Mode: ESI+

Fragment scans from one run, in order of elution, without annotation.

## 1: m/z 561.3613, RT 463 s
80.9502	7
85.1013	7
133.0834	8
177.1090	20
235.1259	6
245.0597	10
253.0905	7
266.9920	7
277.1816	6
311.2939	22
399.8859	6
417.7349	6
522.3275	7
541.4193	5
558.4550	6
561.3579	100

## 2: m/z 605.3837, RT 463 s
135.1221	5
151.0948	5
177.0509	5
184.1209	7
201.1268	4
221.0804	5
271.0883	5
275.1656	8
311.3064	13
312.2959	12
314.2556	6
398.9754	5
439.2622	4
444.3499	4
509.4612	4
510.3431	6
511.8538	7
512.9730	4
548.3072	5
560.3177	5
571.3839	5
576.6808	5
585.0331	4
594.3964	5
602.0268	5
602.3765	6
602.4342	12
602.7070	5
602.9100	4
603.3928	7
603.4307	4
603.5526	5
605.3902	100

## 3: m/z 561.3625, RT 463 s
93.0698	3
133.0820	3
140.0670	3
158.9882	4
177.1126	6
232.1306	5
252.1558	3
285.3023	3
309.2787	3
311.2953	20
312.2939	10
318.2037	4
321.1176	3
376.7968	3
377.3024	3
396.3364	3
452.2656	2
461.2020	3
480.2523	4
548.0015	3
550.3704	2
555.3858	2
557.0144	3
557.4307	4
558.3436	3
558.8451	3
559.3820	9
559.5166	3
559.8458	3
561.3630	100

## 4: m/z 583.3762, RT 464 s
133.0881	10
138.9064	5
149.9459	6
187.1452	5
263.1758	6
275.0301	8
288.0726	7
311.2899	21
321.2314	5
323.7397	7
329.2976	4
353.1508	4
380.9497	5
390.8876	4
409.3331	6
413.2029	4
414.3864	5
437.0519	5
483.3714	5
527.0038	4
527.3250	6
554.8737	7
561.3228	4
565.4084	4
580.3660	7
580.4173	4
580.9205	6
581.4061	7
583.3746	100

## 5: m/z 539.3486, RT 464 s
83.0106	10
99.0417	6
123.1187	6
165.0561	8
177.0105	5
177.1115	5
207.0154	9
226.1305	8
236.1330	9
259.1396	6
269.1394	10
294.2187	7
311.2961	14
377.2215	6
424.3658	6
465.3508	5
469.3344	11
477.3296	7
501.3597	5
529.3705	8
537.2856	8
537.3708	24
537.5405	7
539.3503	100

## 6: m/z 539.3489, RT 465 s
89.0639	7
175.1214	7
199.1237	8
212.9721	5
230.0392	7
311.2893	13
312.2982	14
385.3585	5
390.8697	7
410.2210	7
510.8581	8
514.3909	6
523.4083	7
537.3354	7
537.3681	28
537.4557	7
539.3523	100

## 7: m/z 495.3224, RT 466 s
83.0887	10
165.0887	9
181.0524	10
218.1382	6
219.1187	9
311.2095	14
311.2988	17
315.1859	6
323.0069	8
428.0980	8
452.9713	7
453.3286	11
454.0276	6
484.7312	6
492.5903	9
495.3213	100

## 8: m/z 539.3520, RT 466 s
147.1154	28
158.9638	33
173.0797	39
193.1236	33
195.0624	62
311.2983	46
312.3007	57
322.1294	29
327.2011	26
385.3414	41
421.2833	28
422.2243	38
452.9870	26
467.3660	34
477.3366	28
536.3501	33
537.2809	39
537.3583	100

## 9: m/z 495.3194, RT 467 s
80.9489	4
85.1029	3
89.0669	5
107.0792	3
109.0997	4
135.0003	4
195.1147	5
251.1186	3
261.1562	4
294.9375	4
311.2477	5
311.2946	3
312.2999	3
312.3210	4
337.2071	3
339.4099	3
377.0051	3
379.0432	3
412.0721	3
416.8763	4
436.2598	3
453.3411	4
454.3059	4
483.7372	3
493.2888	3
493.3548	5
495.3253	100

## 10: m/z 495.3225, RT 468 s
80.9487	4
85.1008	4
95.0828	4
103.0748	3
139.1095	4
153.1301	4
177.1215	6
184.8846	4
189.0059	3
221.1333	3
267.2753	3
283.1950	3
287.8067	4
301.2723	3
311.2921	8
323.2005	3
325.2864	6
371.2289	3
371.2883	3
376.3562	3
395.3131	5
432.8885	3
437.3145	3
453.3293	7
455.2888	3
455.3294	3
477.4135	4
493.3396	7
493.4071	3
495.3224	100

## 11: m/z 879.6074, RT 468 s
131.0717	5
248.0612	4
283.0160	5
369.3503	6
377.2427	4
393.2147	5
399.2815	4
412.9920	4
421.2922	4
425.0113	5
441.3488	4
497.3841	4
520.3580	5
549.3331	6
590.7135	4
623.3429	4
627.4838	5
711.4247	4
733.1981	4
799.6496	4
875.5573	8
876.5844	6
876.9220	5
877.0308	4
877.5811	36
879.6055	100

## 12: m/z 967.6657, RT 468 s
75.0255	68
158.9820	57
173.0721	81
195.1413	70
197.0190	49
229.1913	49
254.8191	57
281.1971	49
308.7651	70
311.2894	51
312.2953	46
337.1666	54
337.9005	46
370.8460	43
433.2441	43
475.3270	70
493.3578	54
508.9210	43
575.0310	57
583.2667	46
599.4478	54
622.4113	100
639.4763	46
640.4001	70
646.9643	49
726.5024	65
789.3521	59
791.5942	46
895.5006	62
895.6733	73
897.1825	49
921.6307	84
946.0408	46
962.6261	51
963.5500	51
965.6275	73

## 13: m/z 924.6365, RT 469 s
133.0665	6
184.0787	7
210.0854	6
233.0701	6
273.9592	6
285.8058	6
335.0285	6
360.1982	5
369.9322	5
411.1447	8
413.3205	5
455.3715	8
472.3333	6
479.1228	8
486.3303	5
517.3102	7
520.2551	5
569.3452	6
640.3596	6
646.1864	6
789.5899	6
789.9886	6
806.8881	5
807.5603	6
863.5350	8
872.4846	6
879.6071	7
910.6997	9
921.4917	7
921.5501	7
921.6071	6
921.9973	33
922.5948	11
922.6884	6
923.0224	17
924.6312	100

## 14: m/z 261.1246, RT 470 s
122.5011	42
248.6349	100

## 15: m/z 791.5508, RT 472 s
80.9471	1
134.0857	1
149.0977	1
180.0909	1
199.0786	1
233.1733	1
258.1503	1
262.8748	1
265.2550	1
276.9624	1
291.2010	1
293.0119	1
299.1067	1
312.2725	2
313.0450	1
329.1633	1
331.9861	1
353.1523	1
381.1985	1
419.9916	1
457.2320	1
541.2156	1
603.5379	2
604.5502	3
605.5334	1
651.4705	1
656.4083	1
690.4362	1
770.3514	1
775.4714	1
787.5760	2
788.5450	1
789.0318	1
789.4109	1
789.5351	12
791.5469	100

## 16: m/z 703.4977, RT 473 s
201.1024	4
216.1009	5
216.9039	6
253.2166	4
255.1471	5
285.1793	5
308.7807	4
314.2132	6
375.1919	4
399.3160	5
405.2329	4
425.3353	5
446.2532	6
458.9964	6
471.2667	4
491.3227	4
583.3764	5
589.2061	6
644.0132	4
651.4509	4
663.9542	5
664.4832	6
697.5544	4
698.0364	6
699.9771	4
700.2253	4
700.3696	4
700.4725	7
701.3762	4
701.4176	6
701.4943	4
701.5396	5
701.9572	4
703.5010	100

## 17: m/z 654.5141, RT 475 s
101.0612	9
131.0848	9
193.0517	11
195.0029	11
213.1185	14
227.1195	18
281.1347	8
311.2946	100
312.2978	71
366.9827	11
375.2018	16
383.1289	12
383.2200	12
401.1779	14
433.3463	9
470.3670	12
478.3416	9
504.7566	10
523.1329	8
543.3256	13
563.3425	11
563.3912	9
628.9686	15
637.5012	18
639.4503	24
651.2981	8
651.4035	19
651.4519	30
652.4115	9
654.5080	51

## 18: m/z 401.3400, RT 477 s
119.0822	10
147.0963	8
163.1164	7
167.9308	9
173.0913	6
173.1293	7
193.1303	7
203.1456	10
256.2003	8
261.0155	7
301.2776	7
357.2878	6
367.3320	6
384.3330	7
385.9906	6
398.3284	6
399.1692	7
399.3031	23
399.3701	7
401.3441	100

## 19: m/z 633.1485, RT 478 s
89.0558	3
105.0704	3
111.0798	3
129.0935	8
171.1212	3
206.1288	4
223.0699	4
230.9927	3
237.1526	4
245.1476	3
297.0710	4
309.3201	3
311.2976	21
312.3115	3
356.0660	9
373.1254	5
373.2325	3
374.1269	3
374.2158	4
375.0793	3
419.3397	3
447.1320	3
448.1140	6
464.3640	3
470.1605	7
579.0852	6
596.3453	3
611.4543	3
612.4524	3
614.4229	4
629.4282	4
630.4167	4
630.4660	3
631.4243	9
631.4670	10
633.1519	100

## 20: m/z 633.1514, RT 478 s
133.0864	8
155.1679	6
177.0874	5
218.1156	5
225.0681	13
229.0618	7
232.0877	5
240.1565	4
244.1586	4
270.9814	4
276.1413	4
282.0573	6
284.0250	4
285.0043	3
301.0555	6
311.2899	7
326.9880	6
356.0785	6
357.0648	6
358.1739	5
373.0971	6
373.2257	7
396.8466	4
402.2016	4
409.3281	4
484.3340	5
492.2351	4
506.3007	4
522.7167	5
551.6692	3
574.2974	5
594.8647	4
597.3908	9
631.4294	6
631.4842	9
633.1493	100

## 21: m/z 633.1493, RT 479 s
80.9514	12
133.0672	5
148.0677	9
157.0863	7
171.1266	13
177.1154	10
198.9743	7
199.1603	7
220.1232	6
225.0657	13
228.2064	7
266.9914	8
283.2663	9
285.0239	10
289.9024	7
299.0540	8
300.0659	7
301.0632	9
311.2945	23
325.1591	7
355.9548	5
356.0753	7
371.0898	7
412.3487	6
428.3593	7
437.3663	7
438.2073	6
446.1189	8
447.1272	6
470.3609	7
595.3275	7
618.6281	6
629.9677	7
631.4174	9
631.4744	17
633.1519	100

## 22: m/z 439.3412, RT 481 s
124.1201	7
135.1139	6
203.1779	7
207.1108	5
215.1798	8
219.0146	5
229.2217	7
233.9403	6
255.9054	7
261.1496	9
287.2396	11
321.0480	6
327.0484	6
342.2663	6
404.3461	5
423.3222	9
437.3368	15
439.3456	100

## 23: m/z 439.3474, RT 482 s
107.0813	6
124.0114	7
125.0961	6
133.1039	8
135.1155	5
147.1146	6
149.1332	8
177.1771	9
178.9904	5
203.1431	6
211.0054	6
239.0859	6
275.2327	8
288.2322	6
289.2732	5
341.3081	8
351.8183	8
386.1468	6
407.2617	7
419.3604	5
439.3477	100

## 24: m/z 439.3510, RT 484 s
95.0481	5
133.0654	4
135.1177	5
149.0912	8
157.1042	5
194.0967	6
203.1749	5
207.1627	5
215.1387	5
217.1558	8
217.1978	7
227.1764	5
247.1706	4
261.2280	4
267.1177	5
301.2193	5
361.1962	4
363.0153	6
377.1628	6
381.1887	5
437.2132	6
437.3251	4
439.3515	100

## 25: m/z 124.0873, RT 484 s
83.0595	4
124.0864	100

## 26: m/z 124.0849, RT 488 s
107.0589	4
115.9603	4
124.0870	100

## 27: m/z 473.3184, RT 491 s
147.1165	6
173.0346	21
177.0157	5
193.1562	5
210.0935	5
249.0676	45
250.0703	13
305.1306	79
306.1353	15
307.1013	5
307.1324	6
315.0038	5
340.7797	9
361.1904	95
361.2564	8
362.2017	34
363.2006	11
416.9180	4
417.1999	5
417.2599	47
418.2583	21
419.2523	7
433.0652	5
457.2308	5
473.3202	100

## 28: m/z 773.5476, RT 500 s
88.0451	8
155.1055	7
184.8790	7
199.1311	8
262.9920	9
311.2172	11
315.0201	5
345.0449	7
353.2735	8
360.2542	9
378.8304	7
420.3328	6
485.7073	9
495.3353	7
525.1323	7
538.3215	8
563.3712	5
573.3528	11
602.4565	8
607.3063	7
668.6766	7
669.4360	7
701.5970	7
706.5176	6
710.8825	8
728.1923	7
763.2121	7
771.0047	7
773.5470	100

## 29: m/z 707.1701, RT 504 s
177.1092	10
247.2599	10
255.2284	7
285.0014	5
297.2367	6
299.0686	7
357.0643	9
357.0967	7
365.9462	6
371.1075	12
397.3795	8
411.3578	5
468.9945	6
482.9384	7
522.1507	5
523.7045	8
537.3033	6
541.3085	5
544.3539	6
569.4277	8
569.6569	5
622.3548	6
660.7606	8
692.1088	6
697.9615	5
703.5146	5
705.5027	5
707.1716	100

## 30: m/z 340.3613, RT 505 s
123.1237	5
125.0985	6
142.1246	6
206.1499	5
258.9757	4
264.1958	4
268.2619	6
292.8802	4
303.2603	4
304.3095	4
321.3129	5
338.3369	26
340.3607	100

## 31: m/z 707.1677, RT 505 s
171.0312	3
173.0783	3
192.0762	3
206.8719	4
223.0617	3
226.0386	3
240.9046	3
251.2403	3
283.1971	3
287.0044	3
299.0597	2
300.0736	5
301.0605	5
302.0591	3
355.0724	6
356.0761	4
358.1012	3
373.0831	4
374.0927	4
417.2186	3
445.1273	4
446.1189	4
448.1356	3
471.0927	3
505.1265	3
542.9355	3
559.7371	3
599.3659	4
607.5706	3
613.2177	3
651.3671	3
664.9652	3
669.1800	3
703.4523	3
705.4394	3
707.1667	100

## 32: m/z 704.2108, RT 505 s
92.0570	31
141.0862	33
190.9011	22
207.0319	30
209.0384	26
223.0606	39
224.0685	39
225.0410	73
226.0444	39
239.0910	34
265.0128	21
266.9974	23
284.0335	34
285.0110	100
297.0707	24
299.0600	68
300.0653	27
301.0539	45
355.0753	86
356.0704	23
359.0267	53
359.2156	29
371.0832	42
371.1154	30
372.0896	33
429.0831	41
430.0755	24
430.1005	25
445.1165	41
446.1175	60
503.0963	34
521.1640	46
522.9185	23
575.1045	22
603.4107	25
603.5223	26

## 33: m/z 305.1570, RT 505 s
123.0453	2
147.1167	3
213.1175	4
280.8410	3
280.8985	2
293.6818	2
303.1057	3
303.1482	3
305.1579	100

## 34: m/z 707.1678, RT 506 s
200.9508	3
207.0332	5
224.0642	4
225.0374	4
225.0595	5
247.2399	5
268.9752	3
269.1457	4
271.2162	5
285.0327	5
297.0640	3
300.0765	5
343.0035	3
361.0239	5
371.0957	5
373.0978	4
376.3197	3
388.1241	3
427.3500	3
430.0864	4
448.0966	3
617.3605	4
622.0123	4
675.8654	3
687.5178	3
690.7079	4
697.5311	4
705.4653	4
707.1666	100

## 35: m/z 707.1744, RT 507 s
173.0800	6
184.0748	7
186.8834	7
207.0204	11
224.0787	13
227.0384	5
279.1414	10
282.1139	6
284.0632	5
285.0002	5
286.0143	7
312.9417	6
358.7702	5
384.7703	5
397.3435	6
404.0871	6
433.0917	8
471.7260	6
487.1872	6
526.9232	6
530.2853	7
541.3006	9
573.3519	8
577.6215	5
666.3010	6
703.4728	6
703.9583	5
704.2177	5
707.1733	100

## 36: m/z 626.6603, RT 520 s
148.0446	6
162.9179	6
169.0043	5
174.9754	6
182.9598	5
186.2124	7
187.0515	5
190.8971	11
196.9631	7
208.9255	10
214.9241	5
245.9346	8
248.9072	6
254.9264	11
265.9520	5
287.9403	9
311.9536	9
334.9399	9
339.9564	7
346.2573	12
359.0780	6
369.9702	7
394.9755	7
410.7521	6
411.3641	6
412.9545	7
414.9806	10
458.9673	7
515.3613	6
552.3929	6
621.0204	6
622.9731	7
623.0313	100
624.0308	44
624.1519	7
625.0404	9

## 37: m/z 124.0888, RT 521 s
83.0598	2
124.0868	100

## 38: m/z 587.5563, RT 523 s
80.9398	79
152.0690	79
166.1592	68
174.1379	75
190.8915	57
203.1007	68
216.1052	61
286.8267	75
307.1622	96
391.9676	64
394.9901	57
585.4251	100
585.4661	89
586.0507	75

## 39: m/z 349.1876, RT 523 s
147.9526	6
237.1143	5
302.8076	5
347.1493	7
347.1863	5
349.1828	100

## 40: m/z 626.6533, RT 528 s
124.0823	5
165.9452	6
178.9206	6
190.8999	34
198.1046	7
208.9134	5
226.9781	5
227.9310	6
245.9343	11
247.2639	6
263.9376	7
268.9233	8
270.9325	5
274.9323	5
281.0157	6
289.9388	9
331.9498	5
333.9357	5
343.1873	6
393.9730	7
395.9385	7
396.9616	6
414.9733	5
478.9931	9
509.4235	6
540.9116	6
541.0040	12
542.0204	10
558.0204	9
559.0145	6
567.2703	5
623.0330	100
623.3904	5
623.9814	5
624.0338	41
625.0294	8
